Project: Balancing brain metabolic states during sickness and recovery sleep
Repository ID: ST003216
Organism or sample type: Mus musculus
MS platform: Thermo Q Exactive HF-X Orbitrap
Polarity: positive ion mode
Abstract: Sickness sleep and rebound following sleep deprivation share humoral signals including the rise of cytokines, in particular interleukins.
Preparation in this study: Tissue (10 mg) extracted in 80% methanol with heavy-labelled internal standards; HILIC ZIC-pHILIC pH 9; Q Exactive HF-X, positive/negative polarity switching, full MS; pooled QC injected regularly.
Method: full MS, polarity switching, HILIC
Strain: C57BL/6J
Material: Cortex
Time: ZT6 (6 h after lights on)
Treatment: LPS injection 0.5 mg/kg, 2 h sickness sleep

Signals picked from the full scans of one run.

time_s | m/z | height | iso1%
425 | 254.0802 | 8.3e5 | -
425 | 198.9530 | 3.7e5 | -
427 | 203.1388 | 9.2e5 | -
427 | 241.1786 | 3.4e5 | -
428 | 119.0895 | 4.6e6 | 6
428 | 133.0607 | 4.0e6 | -
428 | 115.0501 | 1.6e6 | -
428 | 123.0966 | 1.2e6 | -
428 | 90.0549 | 3.4e5 | -
429 | 244.0942 | 3.1e6 | 7
429 | 194.1021 | 2.2e6 | 7
429 | 166.0722 | 2.1e6 | 6
429 | 329.1736 | 4.4e5 | -
429 | 198.1236 | 3.5e5 | -
429 | 203.1025 | 3.3e5 | -
430 | 162.0759 | 2.0e6 | -
430 | 212.0900 | 1.2e6 | -
430 | 212.0893 | 1.2e6 | -
430 | 84.0807 | 1.0e6 | -
430 | 367.1428 | 5.8e5 | -
430 | 124.1111 | 4.3e5 | -
430 | 429.0880 | 3.1e5 | -
431 | 124.0968 | 1.8e6 | -
431 | 126.0661 | 3.2e5 | -
431 | 196.0636 | 2.6e5 | -
432 | 124.0873 | 5.0e6 | -
432 | 160.0967 | 2.1e6 | 7
432 | 315.1578 | 7.4e5 | -
432 | 335.1094 | 6.9e5 | 14
432 | 378.1322 | 3.0e5 | -
433 | 282.1460 | 1.1e6 | 14
433 | 175.0576 | 4.0e5 | -
433 | 258.1081 | 3.3e5 | -
436 | 70.0651 | 3.6e6 | -
436 | 155.0102 | 4.7e5 | -
437 | 143.1066 | 8.3e5 | -
439 | 121.0810 | 6.3e6 | 14
439 | 284.2943 | 1.7e6 | -
439 | 240.1087 | 1.3e6 | -
439 | 119.0852 | 6.4e5 | -
439 | 714.4676 | 5.6e5 | -
440 | 327.1578 | 2.4e6 | 11
440 | 122.0769 | 4.7e5 | -
440 | 218.1020 | 3.5e5 | -
440 | 122.0756 | 3.1e5 | -
440 | 116.4349 | 2.6e5 | -
441 | 333.1715 | 1.4e6 | -
441 | 117.0675 | 1.1e6 | -
441 | 83.0602 | 1.0e6 | -
441 | 237.1474 | 9.4e5 | -
441 | 157.0970 | 5.0e5 | -
441 | 243.1611 | 3.4e5 | -
441 | 354.2018 | 3.4e5 | -
441 | 446.1189 | 3.3e5 | -
442 | 121.0873 | 1.6e6 | -
442 | 231.1337 | 8.0e5 | -
444 | 134.1174 | 1.2e6 | -
444 | 194.0478 | 3.2e5 | -
445 | 128.1068 | 5.6e6 | -
445 | 162.1122 | 4.6e6 | -
445 | 122.0859 | 4.2e6 | -
445 | 146.0810 | 3.1e6 | -
445 | 122.0948 | 2.0e6 | -
445 | 198.0888 | 1.8e6 | -
445 | 122.0875 | 1.5e6 | -
445 | 141.9991 | 7.0e5 | -
445 | 122.0884 | 6.8e5 | -
446 | 231.1701 | 2.5e6 | 14
447 | 116.0610 | 1.2e6 | -
447 | 213.0155 | 6.1e5 | -
447 | 230.0421 | 3.1e5 | -
447 | 164.9946 | 3.1e5 | -
448 | 146.0811 | 5.5e6 | 5
449 | 128.1069 | 5.5e6 | -
449 | 190.1436 | 8.6e5 | -
450 | 147.0763 | 3.3e5 | -
451 | 192.0653 | 9.1e5 | -
451 | 172.0966 | 4.1e5 | -
451 | 391.9600 | 3.7e5 | -
451 | 229.1544 | 3.0e5 | -
453 | 212.0978 | 2.3e6 | -
453 | 162.1285 | 4.4e5 | -
453 | 228.0864 | 4.0e5 | -
453 | 302.0995 | 3.8e5 | -
454 | 122.0814 | 3.8e6 | -
454 | 199.0364 | 2.6e6 | 4
454 | 342.2017 | 2.9e5 | -
455 | 247.1650 | 3.3e6 | 10
455 | 224.1279 | 2.8e6 | 14
455 | 184.0877 | 1.5e6 | -
455 | 162.0758 | 4.2e5 | -
455 | 221.0183 | 3.1e5 | -
455 | 166.1073 | 2.8e5 | -
455 | 786.1633 | 2.6e5 | -
456 | 189.1233 | 3.5e6 | 8
456 | 143.0815 | 9.8e5 | -
456 | 306.0805 | 5.7e5 | -
456 | 158.0922 | 3.1e5 | -
457 | 135.1015 | 2.9e6 | -
457 | 247.1286 | 6.2e5 | -
457 | 203.0523 | 4.6e5 | -
457 | 84.0807 | 3.2e5 | -
458 | 139.1117 | 8.1e5 | -
458 | 162.0766 | 4.8e5 | -
458 | 180.0866 | 3.0e5 | -
459 | 167.0612 | 3.8e6 | -
459 | 162.1303 | 2.1e6 | -
459 | 133.0607 | 4.0e5 | -
459 | 304.2477 | 3.6e5 | -
459 | 190.0821 | 3.4e5 | -
459 | 212.1048 | 3.1e5 | -
459 | 119.0855 | 3.1e5 | -
460 | 275.1345 | 6.7e5 | -
460 | 350.1205 | 4.4e5 | -
460 | 538.1614 | 2.9e5 | -
460 | 212.0771 | 2.8e5 | -
462 | 128.1069 | 5.3e6 | -
462 | 102.0913 | 1.9e6 | -
462 | 163.1095 | 1.7e6 | -
462 | 103.0389 | 1.3e6 | -
462 | 325.0345 | 3.3e5 | -
463 | 191.1049 | 4.8e6 | -
463 | 125.0507 | 3.2e6 | -
463 | 119.0491 | 2.0e6 | -
463 | 156.0742 | 1.9e6 | -
463 | 147.0439 | 1.8e6 | -
463 | 93.0609 | 9.4e5 | -
463 | 403.1955 | 8.2e5 | -
463 | 95.0491 | 7.6e5 | -
463 | 430.1376 | 7.4e5 | -
463 | 173.0208 | 5.3e5 | -
463 | 85.0283 | 4.7e5 | -
463 | 121.0647 | 4.4e5 | -
463 | 395.1752 | 4.3e5 | -
463 | 161.5137 | 4.2e5 | -
463 | 162.7140 | 3.5e5 | -
463 | 214.1015 | 3.3e5 | -
464 | 123.0439 | 4.1e6 | 11
464 | 98.9841 | 1.7e6 | -
464 | 202.1800 | 1.5e6 | -
464 | 269.0392 | 1.4e6 | -
464 | 438.1581 | 1.1e6 | -
464 | 101.0692 | 1.0e6 | -
464 | 315.1579 | 8.7e5 | -
464 | 428.1309 | 8.3e5 | 16
464 | 84.0443 | 7.7e5 | -
464 | 144.0961 | 6.4e5 | -
464 | 97.0558 | 5.6e5 | -
464 | 219.1337 | 3.9e5 | -
464 | 383.2088 | 3.8e5 | -
465 | 167.0612 | 6.3e6 | 8
465 | 144.0655 | 5.0e6 | 6
465 | 91.0542 | 1.8e6 | -
465 | 172.1694 | 1.6e6 | -
465 | 98.0776 | 1.4e6 | -
465 | 215.0941 | 6.3e5 | -
465 | 115.0865 | 4.8e5 | -
465 | 375.1882 | 4.5e5 | -
465 | 393.1682 | 4.5e5 | -
465 | 162.1032 | 4.4e5 | -
465 | 140.0106 | 4.1e5 | -
465 | 373.1815 | 4.0e5 | -
465 | 129.0641 | 2.7e5 | -
466 | 124.0869 | 5.2e6 | -
466 | 130.0675 | 5.2e6 | -
466 | 127.0759 | 2.3e6 | -
466 | 121.0558 | 1.5e6 | -
466 | 149.0507 | 1.3e6 | -
466 | 118.0650 | 4.7e5 | -
466 | 87.0440 | 4.4e5 | -
466 | 184.1077 | 2.7e5 | -
466 | 369.2129 | 2.6e5 | -
467 | 147.1208 | 4.5e6 | 3
467 | 276.1437 | 3.1e6 | 13
467 | 130.0498 | 2.4e6 | -
467 | 214.0989 | 1.3e6 | 9
467 | 213.0947 | 9.9e5 | -
467 | 161.0960 | 3.5e5 | -
468 | 212.0898 | 1.3e6 | -
468 | 166.0531 | 1.3e6 | -
468 | 212.1007 | 1.3e6 | -
468 | 134.1174 | 7.4e5 | -
468 | 279.1182 | 5.0e5 | -
468 | 192.1023 | 4.2e5 | -
468 | 331.0018 | 2.8e5 | -
470 | 136.0756 | 3.9e6 | -
470 | 344.0904 | 5.0e5 | -
470 | 195.1225 | 3.3e5 | -
471 | 172.0669 | 4.7e6 | -
472 | 145.0995 | 2.9e6 | -
472 | 86.0599 | 1.8e6 | -
472 | 144.1018 | 4.4e5 | -
473 | 104.0623 | 2.7e5 | -
473 | 313.9827 | 2.6e5 | -
474 | 234.0768 | 3.1e6 | 8
474 | 130.1589 | 2.9e6 | -
474 | 262.1281 | 4.4e5 | -
475 | 144.9821 | 1.7e6 | -
475 | 148.0967 | 8.0e5 | -
475 | 217.1545 | 7.2e5 | -
